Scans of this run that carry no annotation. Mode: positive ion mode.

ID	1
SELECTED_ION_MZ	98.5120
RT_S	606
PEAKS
77.9991 <3>
86.0078 <3>
87.0039 <91>
90.9463 <5>
95.0123 <4>
96.0093 <100>
97.0100 <7>

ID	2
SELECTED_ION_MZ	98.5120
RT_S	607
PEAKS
77.9987 <7>
86.0077 <6>
87.0041 <100>
88.0043 <2>
90.9469 <7>
95.0119 <3>
96.0091 <93>
97.0108 <3>

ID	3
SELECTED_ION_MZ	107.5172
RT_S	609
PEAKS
76.9929 <11>
86.0057 <100>
87.0041 <66>
88.9340 <9>
88.9786 <10>
90.9044 <8>
91.0279 <7>
93.0207 <8>
94.0099 <9>
94.9235 <6>
95.0119 <22>
96.0093 <33>
97.0283 <12>
98.0143 <10>
104.0163 <17>

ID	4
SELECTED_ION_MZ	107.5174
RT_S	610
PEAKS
77.0001 <12>
86.0060 <100>
87.0036 <89>
88.0060 <14>
88.9322 <10>
88.9523 <6>
90.9485 <8>
93.0207 <17>
95.0110 <27>
97.0278 <12>
103.9096 <5>

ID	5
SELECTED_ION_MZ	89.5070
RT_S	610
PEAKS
78.0003 <6>
79.0181 <2>
87.0038 <100>

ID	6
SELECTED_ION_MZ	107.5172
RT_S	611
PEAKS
77.0006 <13>
86.0066 <100>
87.0033 <16>
90.9455 <5>
93.0195 <8>
95.0096 <48>
95.0285 <7>
96.0095 <8>
97.0291 <8>
97.9507 <8>
97.9847 <3>
100.9416 <4>

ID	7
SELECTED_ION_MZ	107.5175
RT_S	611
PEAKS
77.0021 <28>
84.0160 <30>
86.0057 <100>
88.9256 <10>
89.9394 <6>
89.9614 <7>
93.0198 <11>
94.8971 <4>
95.0101 <57>
95.0925 <11>
96.0095 <53>
97.0103 <24>
97.0303 <7>
99.9486 <10>
102.8762 <11>
104.0144 <9>
106.0144 <11>

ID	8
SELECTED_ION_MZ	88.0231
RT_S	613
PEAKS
77.0018 <15>
77.9995 <17>
83.9963 <23>
86.0068 <100>
88.0212 <24>

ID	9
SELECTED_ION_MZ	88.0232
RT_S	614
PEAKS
77.9956 <15>
86.0061 <100>

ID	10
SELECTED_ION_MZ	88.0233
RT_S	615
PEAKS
77.9978 <100>
85.0033 <40>
86.0031 <64>
86.0270 <51>

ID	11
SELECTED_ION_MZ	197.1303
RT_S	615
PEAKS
74.9293 <10>
95.0680 <16>
95.0843 <19>
97.0278 <10>
100.0694 <6>
122.0952 <10>
124.1120 <10>
126.9688 <6>
131.9529 <10>
136.9379 <14>
141.1231 <10>
146.9575 <13>
152.9884 <8>
165.9898 <12>
170.1376 <10>
170.9686 <12>
172.9533 <33>
172.9850 <14>
174.9547 <10>
197.1283 <100>

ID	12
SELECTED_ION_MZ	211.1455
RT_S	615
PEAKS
84.9584 <21>
98.0632 <24>
101.0608 <16>
107.0702 <13>
125.9864 <9>
131.9702 <10>
138.9558 <13>
143.9966 <28>
151.9386 <10>
153.0987 <13>
155.1559 <24>
161.1115 <15>
165.9543 <5>
167.0511 <10>
168.0762 <14>
172.9487 <11>
175.0981 <10>
182.9822 <16>
187.0580 <12>
189.0472 <10>
192.9979 <13>
211.1419 <100>

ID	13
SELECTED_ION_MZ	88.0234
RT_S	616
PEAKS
78.0005 <100>
86.0060 <52>

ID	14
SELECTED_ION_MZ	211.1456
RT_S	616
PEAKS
84.9608 <9>
86.0582 <8>
87.1001 <6>
98.0592 <17>
114.0898 <8>
120.9801 <6>
127.0867 <7>
129.9841 <6>
137.0987 <6>
141.9804 <6>
149.9773 <7>
151.9402 <8>
162.0086 <18>
168.9446 <10>
169.0805 <6>
172.2016 <6>
173.0015 <6>
187.9287 <7>
193.9240 <6>
201.0066 <6>
201.0934 <16>
211.1464 <100>

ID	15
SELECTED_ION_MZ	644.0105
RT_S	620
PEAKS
197.1236 <7>
245.9352 <12>
254.8708 <7>
298.0012 <9>
313.1730 <9>
319.0067 <7>
336.7275 <6>
401.3651 <8>
476.8058 <7>
482.3868 <7>
485.1421 <7>
498.8770 <8>
500.2249 <7>
508.8274 <7>
515.8419 <11>
533.7593 <9>
538.3122 <7>
551.2606 <11>
582.2468 <7>
640.9828 <7>
641.8182 <7>
644.0086 <100>

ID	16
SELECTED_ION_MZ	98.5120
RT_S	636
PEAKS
77.9965 <16>
87.0073 <99>
88.0224 <30>
90.9484 <12>
95.0107 <6>
96.0095 <100>
96.0739 <6>

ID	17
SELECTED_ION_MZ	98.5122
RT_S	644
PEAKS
79.0161 <12>
86.0039 <10>
86.0248 <16>
87.0041 <100>
96.0082 <54>

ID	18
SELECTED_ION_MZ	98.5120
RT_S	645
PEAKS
87.0046 <100>
96.0083 <44>

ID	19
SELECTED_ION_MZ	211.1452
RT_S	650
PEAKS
98.0613 <5>
114.0964 <7>
125.9873 <8>
141.1115 <6>
143.9966 <4>
149.0578 <7>
150.0147 <6>
155.1463 <4>
159.0007 <7>
160.9951 <6>
161.9913 <4>
166.9864 <3>
169.9421 <4>
176.9875 <3>
183.1609 <13>
185.0257 <4>
186.9673 <7>
192.9933 <5>
194.0389 <4>
204.9632 <4>
211.1464 <100>

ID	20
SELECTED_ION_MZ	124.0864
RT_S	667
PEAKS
80.0501 <9>
106.0814 <9>
109.0278 <9>
124.0876 <100>

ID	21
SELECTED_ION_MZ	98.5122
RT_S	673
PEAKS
76.9304 <7>
86.0054 <9>
87.0054 <100>
88.0073 <12>
96.0095 <28>
96.9998 <9>

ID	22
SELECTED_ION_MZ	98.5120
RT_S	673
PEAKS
87.0038 <100>
96.0104 <58>
97.0085 <14>

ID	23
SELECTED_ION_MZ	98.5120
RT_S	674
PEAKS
77.9992 <11>
86.0100 <12>
87.0041 <61>
87.9240 <7>
88.0229 <21>
90.9475 <6>
95.0102 <10>
96.0098 <100>

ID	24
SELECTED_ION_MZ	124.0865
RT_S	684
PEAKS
83.0617 <11>
84.9589 <4>
90.9479 <5>
96.0686 <6>
100.9469 <4>
106.0786 <9>
107.0808 <4>
108.9603 <3>
124.0877 <100>

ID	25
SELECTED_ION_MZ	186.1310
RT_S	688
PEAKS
75.0263 <10>
84.9593 <15>
95.0148 <10>
99.0946 <7>
113.0497 <9>
115.9645 <8>
127.0958 <18>
132.9671 <8>
144.0023 <9>
145.1083 <11>
146.9530 <9>
147.0818 <7>
152.0739 <12>
153.1080 <10>
155.1044 <9>
157.1326 <23>
159.0159 <10>
162.0025 <7>
162.1017 <9>
163.1160 <100>
164.9707 <8>
180.0249 <8>

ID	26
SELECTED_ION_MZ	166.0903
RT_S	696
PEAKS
84.0391 <7>
91.0518 <6>
103.0590 <5>
106.0498 <4>
120.0807 <100>
122.0501 <9>
124.0878 <36>
131.0437 <5>
147.0870 <6>
147.1195 <6>
148.0825 <8>
149.0428 <5>

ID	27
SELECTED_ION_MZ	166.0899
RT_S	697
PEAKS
103.0324 <4>
120.0562 <3>
120.0797 <100>
121.0837 <3>
121.9176 <3>
124.0880 <27>
125.0695 <4>
127.0562 <3>
131.0472 <3>
143.9954 <4>
148.0855 <5>
149.0642 <11>
150.0648 <4>

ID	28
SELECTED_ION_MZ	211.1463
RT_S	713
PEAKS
87.0910 <18>
126.0397 <11>
139.0856 <8>
150.0883 <11>
151.0370 <6>
151.0723 <10>
166.1041 <11>
168.0801 <18>
183.1484 <11>
193.0806 <12>
195.0740 <11>
211.1463 <100>

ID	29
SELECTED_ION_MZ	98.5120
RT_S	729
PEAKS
86.0072 <16>
87.0035 <45>
96.0101 <100>
97.0050 <11>

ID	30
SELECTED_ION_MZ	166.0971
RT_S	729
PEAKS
83.0614 <10>
84.0364 <7>
102.9691 <9>
103.0562 <6>
120.0842 <12>
121.0814 <8>
124.0620 <8>
124.0877 <100>
125.0802 <7>
125.9405 <4>
139.0871 <6>
139.1088 <14>
166.0955 <80>

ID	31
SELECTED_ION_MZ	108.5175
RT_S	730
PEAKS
86.0060 <7>
87.0041 <100>
96.0082 <25>
99.0144 <9>
105.0176 <9>

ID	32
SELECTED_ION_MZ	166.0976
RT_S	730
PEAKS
110.0939 <11>
120.0778 <25>
124.0852 <100>
125.0693 <10>
125.0901 <10>
137.0704 <14>
140.9763 <7>
149.9406 <11>
150.0691 <13>
152.0949 <4>
166.0995 <76>

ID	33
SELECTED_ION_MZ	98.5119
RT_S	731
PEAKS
77.9992 <12>
84.0022 <7>
86.0055 <6>
87.0050 <100>
87.9466 <5>
91.0094 <6>
95.0120 <17>
96.0100 <80>
96.0834 <4>
97.0090 <13>

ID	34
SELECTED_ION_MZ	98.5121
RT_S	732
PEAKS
77.9632 <3>
78.1016 <3>
87.0038 <66>
88.9509 <2>
96.0096 <100>
97.0082 <3>

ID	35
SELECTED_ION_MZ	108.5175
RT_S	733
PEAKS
86.0062 <9>
87.0039 <100>
88.0061 <4>
95.0106 <7>
96.0092 <93>
104.9946 <4>
105.0128 <11>
106.0156 <7>
106.0369 <4>
107.0165 <3>

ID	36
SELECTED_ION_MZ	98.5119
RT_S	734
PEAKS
77.9981 <10>
86.0068 <6>
87.0041 <89>
88.0047 <5>
90.9467 <14>
95.0108 <11>
95.9060 <3>
96.0096 <100>
96.9972 <4>

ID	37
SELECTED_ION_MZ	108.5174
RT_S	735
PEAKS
77.9969 <14>
78.0337 <4>
86.0063 <7>
87.0035 <100>
96.0092 <100>
98.0142 <6>
105.0129 <21>

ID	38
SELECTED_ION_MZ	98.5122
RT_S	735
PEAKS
77.9966 <4>
87.0046 <99>
88.0044 <6>
88.0235 <10>
90.0054 <4>
90.9484 <3>
96.0092 <100>
97.0101 <6>

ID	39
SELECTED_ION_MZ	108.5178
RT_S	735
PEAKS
77.9999 <24>
86.0074 <14>
87.0038 <100>
90.9412 <3>
96.0079 <84>
96.0872 <3>
97.0131 <6>
97.0277 <4>
99.9483 <7>
104.0154 <6>
105.0118 <3>

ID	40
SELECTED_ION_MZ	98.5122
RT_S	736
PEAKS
79.9986 <3>
86.0083 <4>
87.0049 <63>
93.9445 <3>
96.0096 <100>
97.0102 <5>

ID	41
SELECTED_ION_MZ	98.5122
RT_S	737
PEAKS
87.0046 <100>
90.9385 <3>
92.9425 <4>
95.0130 <11>
96.0089 <71>
97.0080 <9>

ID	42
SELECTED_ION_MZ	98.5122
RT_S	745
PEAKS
87.0049 <100>
90.9451 <12>
96.0103 <53>
97.0089 <10>

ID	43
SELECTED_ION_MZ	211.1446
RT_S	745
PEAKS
76.0648 <11>
84.9583 <10>
86.1059 <8>
98.0612 <9>
98.9828 <8>
109.1037 <9>
118.9097 <10>
122.0952 <9>
125.0712 <7>
143.9940 <7>
145.9987 <6>
164.0238 <9>
166.9095 <7>
168.9437 <11>
176.9756 <7>
180.9052 <12>
187.0818 <10>
195.0914 <8>
201.0095 <5>
211.1476 <100>

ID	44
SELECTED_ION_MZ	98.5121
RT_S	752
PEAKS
78.0028 <12>
86.8743 <13>
87.0040 <23>
87.0621 <7>
88.0070 <10>
88.0233 <14>
90.9502 <9>
96.0099 <100>

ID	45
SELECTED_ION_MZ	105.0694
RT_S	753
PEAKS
81.0337 <9>
89.9411 <8>
103.0535 <14>
105.0703 <100>

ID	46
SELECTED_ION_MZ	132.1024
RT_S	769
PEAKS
86.0957 <100>
87.0988 <10>
90.9041 <7>
99.0020 <16>
108.9122 <5>
112.0298 <8>
119.0241 <13>
122.0189 <5>
124.0876 <9>
126.9300 <6>
132.1056 <64>

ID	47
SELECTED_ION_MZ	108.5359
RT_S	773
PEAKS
84.0153 <15>
86.0043 <20>
87.0036 <70>
92.0525 <15>
95.0151 <20>
96.0085 <100>
98.0189 <16>

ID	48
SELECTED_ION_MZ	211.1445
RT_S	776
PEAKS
84.9627 <10>
86.0977 <17>
98.0611 <8>
138.1239 <8>
149.1234 <8>
150.0775 <6>
154.0735 <11>
156.1638 <8>
176.9801 <7>
180.1048 <7>
183.1434 <13>
188.9862 <6>
189.0203 <8>
211.1470 <100>

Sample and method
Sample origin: Escherichia coli
MS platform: maXis 4G
Preparation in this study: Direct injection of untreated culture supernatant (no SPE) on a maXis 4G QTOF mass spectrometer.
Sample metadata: method: direct injection, maXis 4G; material: culture supernatant; setting: American Gut bloom isolates; extract: untreated, no SPE
Dataset: AMG Bloom Attack untreated supernatant
